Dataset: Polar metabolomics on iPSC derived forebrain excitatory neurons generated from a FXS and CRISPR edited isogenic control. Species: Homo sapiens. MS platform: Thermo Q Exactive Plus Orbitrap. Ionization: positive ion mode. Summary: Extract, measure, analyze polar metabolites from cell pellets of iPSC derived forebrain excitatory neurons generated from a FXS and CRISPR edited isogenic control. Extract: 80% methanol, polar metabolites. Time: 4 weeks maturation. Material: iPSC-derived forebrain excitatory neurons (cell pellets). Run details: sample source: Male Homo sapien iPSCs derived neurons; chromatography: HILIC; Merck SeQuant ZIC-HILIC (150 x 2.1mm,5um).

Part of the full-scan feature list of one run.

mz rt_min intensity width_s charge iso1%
128.071 4.32 3.0e5 27 - -
74.061 4.32 2.0e5 205 - -
156.102 4.32 1.1e5 39 - -
144.927 4.32 9.8e4 94 - -
238.180 4.32 3.9e4 26 - -
101.060 4.32 3.6e4 27 - -
223.119 4.35 1.0e5 17 - -
153.113 4.35 5.4e4 20 - -
393.297 4.35 5.4e4 113 - -
164.930 4.35 4.3e4 23 - -
184.181 4.35 4.2e4 32 - -
163.087 4.37 3.8e4 17 - -
190.086 4.37 2.7e4 12 - -
257.149 4.39 1.6e5 29 - -
244.098 4.39 1.2e5 22 - -
118.091 4.39 9.8e4 30 - -
165.102 4.39 6.0e4 139 - -
84.045 4.39 5.8e4 85 - -
194.137 4.39 4.3e4 19 - -
82.066 4.39 4.1e4 19 - -
252.159 4.39 3.7e4 19 - -
212.106 4.39 3.2e4 16 - -
182.129 4.39 2.9e4 9 - -
134.027 4.42 3.9e5 17 - -
200.082 4.42 1.4e5 9 - -
226.012 4.42 5.1e4 9 - -
112.040 4.42 4.6e4 22 - -
180.102 4.44 4.3e5 22 - -
222.085 4.44 9.0e4 14 - -
103.087 4.44 5.7e4 67 - -
169.142 4.44 4.6e4 23 - -
178.114 4.44 4.5e4 9 - -
217.104 4.44 4.3e4 32 - -
221.186 4.44 3.8e4 13 - -
162.066 4.44 3.3e4 12 - -
105.114 4.44 3.0e4 13 - -
137.082 4.47 2.2e5 176 - -
84.081 4.47 1.3e5 129 - -
191.049 4.47 1.2e5 22 - -
206.117 4.47 7.8e4 179 - -
151.087 4.47 7.5e4 77 - -
155.090 4.47 4.4e4 12 - -
211.108 4.47 4.2e4 14 - -
238.107 4.47 3.6e4 17 - -
85.040 4.47 3.6e4 17 - -
88.022 4.49 2.8e5 20 - -
128.082 4.49 1.4e5 146 - -
84.056 4.49 6.1e4 139 - -
160.035 4.49 5.0e4 17 - -
154.061 4.49 4.6e4 85 - -
183.113 4.49 4.4e4 23 - -
149.096 4.49 4.2e4 39 - -
144.138 4.49 4.0e4 20 - -
208.170 4.49 3.9e4 26 - -
206.067 4.49 3.8e4 30 - -
212.165 4.49 3.3e4 13 - -
196.108 4.49 3.2e4 16 - -
182.081 4.51 1.3e5 23 - -
405.199 4.51 1.0e5 117 - -
118.082 4.51 9.6e4 32 - -
201.089 4.51 8.6e4 16 - -
153.077 4.51 8.1e4 75 - -
176.107 4.51 5.8e4 32 - -
132.089 4.51 5.5e4 39 - -
183.077 4.51 5.2e4 19 - -
177.077 4.51 5.1e4 113 - -
189.123 4.51 4.8e4 19 - -
157.989 4.51 4.7e4 88 - -
181.105 4.51 4.7e4 13 - -
214.144 4.51 4.3e4 17 - -
125.090 4.51 4.3e4 22 - -
147.055 4.51 3.8e4 26 - -
124.040 4.51 3.8e4 26 - -
154.086 4.54 4.3e5 20 - -
136.087 4.54 3.1e5 189 - -
70.066 4.54 2.5e5 20 - -
258.134 4.54 1.1e5 17 - -
201.089 4.54 8.1e4 16 - -
89.071 4.54 7.8e4 184 - -
269.211 4.54 5.8e4 29 - -
220.097 4.54 5.1e4 29 - -
244.118 4.54 4.7e4 36 - -
208.181 4.54 3.5e4 19 - -
278.248 4.54 3.4e4 13 - -
134.118 4.56 3.2e5 20 - -
305.124 4.56 2.0e5 22 1 27
138.103 4.56 1.2e5 148 - -
238.144 4.56 9.0e4 39 - -
104.111 4.56 8.2e4 36 - -
99.067 4.56 6.3e4 117 - -
133.076 4.56 6.0e4 32 - -
194.067 4.56 5.9e4 29 - -
245.149 4.56 5.7e4 35 - -
230.139 4.56 5.4e4 39 - -
183.088 4.56 4.8e4 38 - -
197.129 4.56 4.2e4 46 - -
186.076 4.56 3.8e4 10 - -
193.122 4.56 3.7e4 10 - -
160.097 4.59 1.9e5 23 - -
148.087 4.59 1.7e5 145 - -
117.074 4.59 1.3e5 29 - -
215.139 4.59 8.6e4 33 - -
258.074 4.59 8.6e4 23 - -
209.128 4.59 5.7e4 77 - -
170.129 4.59 4.9e4 49 - -
182.118 4.59 4.2e4 27 - -
133.080 4.59 3.8e4 16 - -
236.128 4.59 3.5e4 14 - -
149.060 4.59 3.2e4 13 - -
184.097 4.61 4.3e5 22 1 12
126.066 4.61 3.4e5 39 - -
264.082 4.61 2.1e5 16 - -
138.055 4.61 1.2e5 156 - -
205.108 4.61 5.4e4 81 - -
95.086 4.61 4.5e4 39 - -
158.040 4.61 4.3e4 9 - -
125.038 4.61 3.7e4 16 - -
192.088 4.61 3.3e4 10 - -
90.055 4.64 2.9e5 23 - -
220.127 4.64 1.6e5 19 - -
200.099 4.64 1.3e5 23 - -
227.085 4.64 1.3e5 25 - -
114.055 4.64 9.5e4 45 - -
118.091 4.64 8.4e4 36 - -
211.137 4.64 7.5e4 14 - -
154.123 4.64 6.0e4 135 - -
475.169 4.64 5.5e4 12 - -
198.124 4.64 4.8e4 29 - -
111.075 4.64 4.7e4 100 - -
220.086 4.64 4.5e4 12 - -
324.091 4.64 4.4e4 13 - -
199.108 4.64 4.2e4 9 - -
122.071 4.66 2.8e5 189 - -
328.139 4.66 7.1e4 25 - -
195.113 4.66 5.2e4 75 - -
105.074 4.66 4.9e4 35 - -
180.077 4.66 4.3e4 13 - -
194.129 4.66 4.3e4 42 - -
264.196 4.66 4.3e4 49 - -
240.123 4.66 3.9e4 20 - -
221.116 4.68 9.3e4 29 - -
116.034 4.68 4.6e4 13 - -
136.112 4.68 4.6e4 33 - -
225.123 4.68 4.1e4 35 - -
180.113 4.68 4.1e4 19 - -
132.121 4.68 3.9e4 10 - -
143.154 4.71 2.8e5 29 - -
114.062 4.71 9.6e4 9 - -
88.113 4.71 8.1e4 90 - -
153.066 4.71 7.2e4 17 - -
178.072 4.71 4.5e4 74 - -
73.085 4.71 3.2e4 10 - -
140.082 4.73 3.2e5 189 - -
163.098 4.73 2.0e5 185 - -
70.066 4.73 1.8e5 72 - -
103.055 4.73 1.3e5 7 - -
164.093 4.73 1.1e5 90 - -
115.050 4.73 8.6e4 184 - -
169.108 4.73 7.1e4 110 - -
184.133 4.73 5.4e4 12 - -
121.105 4.73 4.9e4 19 - -
192.077 4.73 4.3e4 10 - -
113.071 4.76 3.5e5 140 - -
227.125 4.78 1.8e5 10 - -
258.170 4.78 1.5e5 13 - -
152.022 4.78 1.2e5 14 - -
222.112 4.78 8.2e4 20 - -
178.098 4.78 8.1e4 22 - -
99.075 4.78 7.1e4 119 - -
168.102 4.78 6.4e4 52 - -
250.043 4.78 5.9e4 10 - -
100.040 4.78 5.7e4 142 - -
388.342 4.78 4.6e4 72 - -
194.092 4.78 4.5e4 9 - -
167.118 4.78 4.3e4 12 - -
335.158 4.78 3.3e4 12 - -
111.056 4.80 3.5e5 120 - -
115.063 4.80 2.9e5 13 - -
325.154 4.80 1.7e5 9 - -
114.071 4.80 1.6e5 9 - -
116.107 4.80 1.1e5 97 - -
267.077 4.80 1.1e5 23 - -
383.217 4.83 1.2e5 78 - -
246.099 4.83 8.0e4 22 - -
782.566 4.83 6.3e4 13 - -
132.066 4.83 5.2e4 35 - -
208.170 4.83 4.7e4 13 - -
137.059 4.83 4.3e4 23 - -
275.075 4.85 2.9e5 17 - -
109.076 4.85 2.2e5 181 - -
114.062 4.85 1.8e5 10 - -
261.121 4.85 1.1e5 43 - -
153.102 4.85 1.0e5 12 - -
234.185 4.85 8.7e4 65 - -
168.113 4.85 7.8e4 56 - -
100.051 4.85 7.7e4 75 - -
141.077 4.85 7.4e4 16 - -
86.072 4.85 5.6e4 14 - -
266.102 4.85 5.5e4 7 - -
198.088 4.85 5.5e4 26 - -
